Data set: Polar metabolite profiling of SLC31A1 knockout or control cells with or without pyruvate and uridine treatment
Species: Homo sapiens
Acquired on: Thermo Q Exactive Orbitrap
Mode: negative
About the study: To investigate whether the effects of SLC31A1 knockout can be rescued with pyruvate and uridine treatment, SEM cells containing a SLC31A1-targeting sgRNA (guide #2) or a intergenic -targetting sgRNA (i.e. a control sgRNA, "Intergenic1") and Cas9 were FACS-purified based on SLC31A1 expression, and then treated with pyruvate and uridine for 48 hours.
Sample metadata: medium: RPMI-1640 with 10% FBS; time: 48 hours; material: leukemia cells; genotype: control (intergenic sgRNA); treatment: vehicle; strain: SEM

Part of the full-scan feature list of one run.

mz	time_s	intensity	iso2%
129.019	10	4.3e5	-
128.035	12	4.8e5	-
129.019	16	4.1e5	-
91.022	19	2.3e5	-
129.019	23	4.2e5	-
128.035	27	5.0e5	-
91.022	29	2.1e5	-
129.019	33	4.1e5	-
80.965	39	5.2e5	-
129.019	42	4.2e5	-
232.925	43	7.4e4	-
116.929	45	4.1e5	-
80.965	49	5.2e5	-
272.883	64	8.5e4	-
166.055	78	2.3e5	-
819.523	87	1.4e5	-
865.510	87	1.4e5	-
867.525	87	1.1e5	-
747.522	89	3.7e5	-
534.302	89	1.0e5	-
821.538	89	7.0e4	-
883.541	90	9.3e5	-
834.534	90	4.9e5	-
786.535	90	3.9e5	-
484.306	90	3.4e5	-
838.568	90	3.4e5	-
810.535	90	3.3e5	-
863.572	90	2.0e5	-
98.398	90	1.4e5	-
911.570	90	1.2e5	-
773.540	90	9.9e4	-
465.305	90	9.0e4	-
913.586	90	8.8e4	-
859.540	90	7.4e4	-
668.284	90	7.3e4	-
456.275	90	7.0e4	-
325.185	91	1.3e6	-
654.305	91	1.2e6	-
265.148	91	2.7e5	-
282.280	91	1.3e5	-
434.310	91	1.0e5	-
311.169	92	1.5e6	-
788.551	92	1.3e6	17
297.154	92	6.9e5	-
836.552	92	5.1e5	-
748.534	92	4.4e5	-
312.291	92	3.9e5	-
339.201	92	3.9e5	-
760.520	92	3.4e5	28
861.558	92	3.0e5	-
626.274	92	2.3e5	-
812.550	92	2.3e5	-
328.286	92	2.0e5	-
857.526	92	1.6e5	-
775.556	92	1.4e5	-
298.943	92	1.4e5	-
746.516	92	1.2e5	-
393.770	92	1.1e5	-
279.233	92	7.2e4	-
350.013	93	2.3e5	-
766.547	93	9.7e5	17
764.530	93	7.1e5	-
722.517	93	6.2e5	-
281.249	93	4.9e5	-
284.260	93	4.8e5	-
750.551	93	4.4e5	-
305.019	93	2.6e5	-
122.991	93	2.1e5	-
422.767	93	2.0e5	-
334.002	93	1.7e5	-
738.511	93	1.4e5	-
698.562	93	1.4e5	-
135.986	93	1.3e5	-
289.024	93	1.2e5	-
210.041	93	1.2e5	-
154.994	93	1.0e5	-
229.987	93	9.2e4	-
248.582	93	9.1e4	-
120.999	93	7.8e4	-
347.035	94	1.5e6	6
275.980	94	8.5e5	-
260.993	94	4.3e5	-
447.136	94	2.7e5	-
383.000	94	2.2e5	-
366.983	94	2.1e5	-
290.991	94	1.9e5	-
337.013	94	1.8e5	-
316.011	94	1.4e5	-
506.979	94	1.3e5	-
289.980	94	1.0e5	-
265.029	94	1.3e6	-
408.981	94	8.8e5	21
276.988	94	8.4e5	-
180.013	94	8.0e5	-
870.593	94	7.0e5	-
868.578	94	6.9e5	-
420.034	94	4.5e5	-
391.025	94	4.2e5	-
224.003	94	3.8e5	-
259.984	94	3.8e5	-
485.992	94	3.6e5	-
151.981	94	3.2e5	-
185.969	94	2.9e5	-
168.966	94	2.8e5	-
844.578	94	2.8e5	-
257.990	94	2.7e5	-
742.543	94	2.5e5	-
105.751	94	2.4e5	-
94.114	94	2.3e5	-
108.004	94	2.2e5	-
94.753	94	2.1e5	-
154.997	94	1.9e5	-
892.577	94	1.7e5	-
896.608	94	1.5e5	-
388.061	94	1.5e5	-
828.580	94	1.4e5	-
776.563	94	1.4e5	-
426.988	94	1.4e5	-
230.995	94	1.4e5	-
182.028	94	1.3e5	-
150.015	94	1.2e5	-
341.061	94	1.2e5	-
774.549	94	1.2e5	-
288.016	94	1.0e5	-
416.948	94	9.1e4	-
297.244	94	8.6e4	-
164.018	94	8.4e4	-
225.010	94	8.4e4	-
867.566	94	7.8e4	-
269.249	96	1.6e5	-
363.978	96	1.2e5	-
253.217	96	1.2e5	-
269.212	96	9.8e4	-
792.545	96	9.9e5	-
821.580	96	7.4e5	-
818.560	96	6.0e5	-
212.003	96	5.2e5	-
842.563	96	4.8e5	-
798.254	96	4.7e5	-
248.080	96	3.6e5	-
365.991	96	2.5e5	-
179.017	96	2.0e5	-
336.328	96	2.0e5	-
112.988	96	1.7e5	-
894.593	96	1.7e5	-
274.003	96	1.6e5	-
239.129	96	1.2e5	-
806.560	96	1.1e5	-
154.985	96	1.0e5	-
154.963	96	7.9e4	-
321.001	96	7.7e4	-
846.594	97	1.0e6	-
227.202	97	3.2e5	-
866.562	97	1.3e5	-
185.112	97	1.3e5	-
241.217	97	1.2e5	-
854.599	97	1.2e5	-
233.155	97	1.1e5	-
126.020	97	8.6e4	-
241.072	97	7.9e4	-
223.134	97	7.6e4	-
309.171	99	6.3e5	-
205.160	99	2.6e5	-
199.171	99	2.6e5	-
257.982	99	1.1e5	-
269.140	99	1.0e5	-
795.563	99	7.9e4	-
172.958	99	7.7e4	-
354.102	99	7.1e4	-
258.008	100	1.3e5	-
423.233	100	9.8e4	-
528.274	100	9.5e4	-
873.611	100	8.9e4	-
826.565	100	8.2e4	-
271.228	100	7.7e4	-
91.178	100	7.3e4	-
763.567	102	5.6e5	-
794.556	102	1.6e5	-
761.552	102	9.2e4	-
867.565	102	8.8e4	-
100.986	102	8.0e4	-
153.991	103	9.6e4	-
822.583	105	2.5e5	-
112.988	105	1.3e5	-
393.770	105	1.1e5	-
806.597	105	1.1e5	-
860.616	105	1.1e5	-
211.134	105	7.5e4	-
84.009	106	9.0e4	-
185.082	106	7.9e4	-
423.091	107	7.0e4	-
154.003	108	1.3e5	-
226.006	108	1.3e5	-
318.999	108	1.0e5	-
115.040	108	8.6e4	-
201.982	108	8.6e4	-
850.616	108	8.2e4	-
699.502	108	8.1e4	-
223.029	108	7.1e4	-
584.359	109	1.7e5	-
378.812	109	1.2e5	-
422.766	109	1.0e5	-
422.973	109	3.8e5	-
108.004	109	1.3e5	-
874.624	109	7.3e4	-
378.967	110	2.4e5	-
422.920	110	1.1e5	-
378.942	110	1.1e5	-
349.978	111	2.1e5	-
422.958	111	1.4e5	-
226.008	111	1.4e5	-
556.327	111	9.7e4	-
804.582	111	9.5e4	-
94.114	111	7.9e4	-
153.990	111	7.8e4	-
752.561	111	7.8e4	-
456.973	112	3.4e5	38
426.990	112	1.6e5	-
379.205	112	1.3e5	-
551.959	112	1.2e5	-
423.227	112	9.7e4	-
505.970	112	8.1e4	-
251.483	112	7.1e4	-
332.975	112	1.3e5	-
352.982	112	1.1e5	-
154.002	112	9.9e4	-
194.989	112	9.7e4	-
790.551	112	9.7e4	-
154.996	112	8.9e4	-
350.985	114	1.9e5	-
393.022	114	1.6e5	-
503.973	114	1.2e5	-
213.186	114	9.4e4	-
639.901	114	9.4e4	-
135.971	114	8.1e4	-
236.484	114	7.8e4	-
848.609	115	4.9e5	-
185.155	115	1.2e5	-
153.992	115	8.4e4	-
143.072	115	7.2e4	-
158.127	117	1.7e5	-
498.289	118	1.3e5	-
171.139	118	4.6e5	-
716.528	118	1.2e5	-
354.963	118	1.1e5	-
154.088	118	7.6e4	-
192.049	121	1.4e6	5
333.092	121	9.4e5	5
289.102	121	3.4e5	-
849.613	121	2.5e5	-
212.012	121	1.9e5	-
323.035	121	1.4e5	-
177.092	121	7.9e4	-
154.004	121	7.9e4	-
279.045	123	3.8e5	-
112.988	123	1.3e5	-
745.562	123	1.0e5	-
201.114	123	8.2e4	-
131.035	123	7.1e4	-
112.999	123	7.1e4	-
482.254	124	1.0e5	-
143.108	124	8.4e5	-
120.999	124	4.2e5	-
209.009	124	3.5e5	-
172.958	124	2.3e5	-
257.981	124	2.3e5	-
197.996	124	1.9e5	-
393.982	124	1.2e5	-
154.948	124	9.8e4	-
232.925	124	9.4e4	-
226.181	124	9.2e4	-
413.064	124	8.6e4	-
302.061	125	5.7e5	-
346.051	126	1.1e6	6
242.176	126	1.1e6	-
457.054	126	3.5e5	10
448.307	126	1.4e5	-
295.898	126	1.4e5	-
272.063	126	1.3e5	-
378.024	126	9.7e4	-
268.073	127	1.9e5	-
138.020	129	1.4e6	-
182.038	129	1.1e5	-
198.955	129	9.8e4	-
570.041	130	8.8e4	-
129.092	130	7.0e5	-
153.023	130	1.1e5	-
176.028	130	8.8e4	-
168.984	130	7.1e4	-
151.993	132	1.4e5	-
185.119	132	9.8e4	-
84.009	132	8.1e4	-
170.028	132	7.7e4	-
173.009	132	7.5e4	-
121.004	132	7.1e4	-
503.982	133	3.4e5	12
149.000	133	3.2e5	-
192.013	133	2.9e5	-
171.103	133	2.3e5	-
123.010	133	2.1e5	-
228.161	133	1.7e5	-
776.566	133	1.0e5	-
213.964	133	9.6e4	-
209.003	133	7.9e4	-
206.005	133	7.7e4	-
277.029	134	2.3e5	-
125.988	135	1.5e6	31
199.976	135	1.3e6	27
126.996	135	9.6e5	-
115.076	135	5.4e5	-
182.046	135	5.1e5	-
236.002	135	4.6e5	-
128.993	135	3.4e5	-
141.983	135	3.2e5	-
197.013	135	3.2e5	-
138.056	135	1.2e5	-
279.992	135	1.1e5	-
199.010	135	1.1e5	-
187.098	135	9.3e4	-
129.056	136	1.2e6	-
148.988	136	3.5e5	-
177.031	136	2.9e5	-
744.558	136	2.4e5	-
93.035	136	2.3e5	-
179.003	136	1.5e5	-
149.042	136	1.5e5	-
183.103	136	1.3e5	-
143.980	136	1.1e5	-
192.999	136	8.8e4	-
334.050	136	8.3e4	-
312.996	136	8.0e4	-
461.041	138	1.6e6	4
151.051	138	5.4e5	-
661.058	138	4.8e5	13
475.111	138	4.6e5	-
178.984	138	3.9e5	-
107.061	138	3.4e5	-
137.024	138	2.5e5	-
148.946	138	1.7e5	-
259.034	138	1.6e5	-
157.087	138	1.5e5	-
151.000	138	1.2e5	-
515.981	138	1.2e5	-
229.023	138	1.1e5	-
117.046	138	9.5e4	-
112.040	138	8.2e4	-
153.991	138	8.1e4	-
385.035	138	7.5e4	-
497.093	139	1.1e5	-
149.036	139	1.2e6	-
136.054	139	4.1e5	-
133.041	139	3.7e5	-
135.061	139	2.7e5	-
483.023	139	2.2e5	-
135.098	139	1.5e5	-
419.004	139	1.3e5	-
130.017	139	1.1e5	-
119.025	139	8.4e4	-
140.035	139	8.3e4	-
154.963	139	7.9e4	-
172.991	139	7.8e4	-
167.046	139	7.5e4	-
381.981	141	6.0e5	-
145.014	141	3.2e5	-
182.987	141	2.4e5	-
173.018	141	1.4e5	-
173.119	141	9.8e4	-
196.007	141	7.9e4	-
872.606	141	7.8e4	-
114.020	141	7.1e4	-
121.004	142	1.0e5	-
258.921	144	7.3e4	-
147.057	145	4.9e5	-
178.984	145	4.7e5	-
105.019	145	3.9e5	-
178.999	145	2.8e5	-
225.981	145	7.6e4	-
87.045	145	7.6e4	-
380.056	145	7.6e4	-
179.000	147	4.0e5	-
149.000	147	3.4e5	-
123.010	147	2.4e5	-
112.988	147	1.2e5	-
121.999	147	1.1e5	-
194.006	147	9.7e4	-
113.024	148	5.0e5	-
151.001	148	1.4e5	-
120.995	148	1.1e5	-
130.017	148	1.1e5	-
142.999	148	1.0e5	-
335.009	148	9.3e4	-
137.998	148	8.7e4	-
198.954	148	7.1e4	-
126.012	150	6.7e5	36
149.991	150	1.8e5	-
150.998	150	1.4e5	-
121.004	150	1.1e5	-
145.051	150	1.1e5	-
413.943	150	8.7e4	-
140.012	150	7.8e4	-
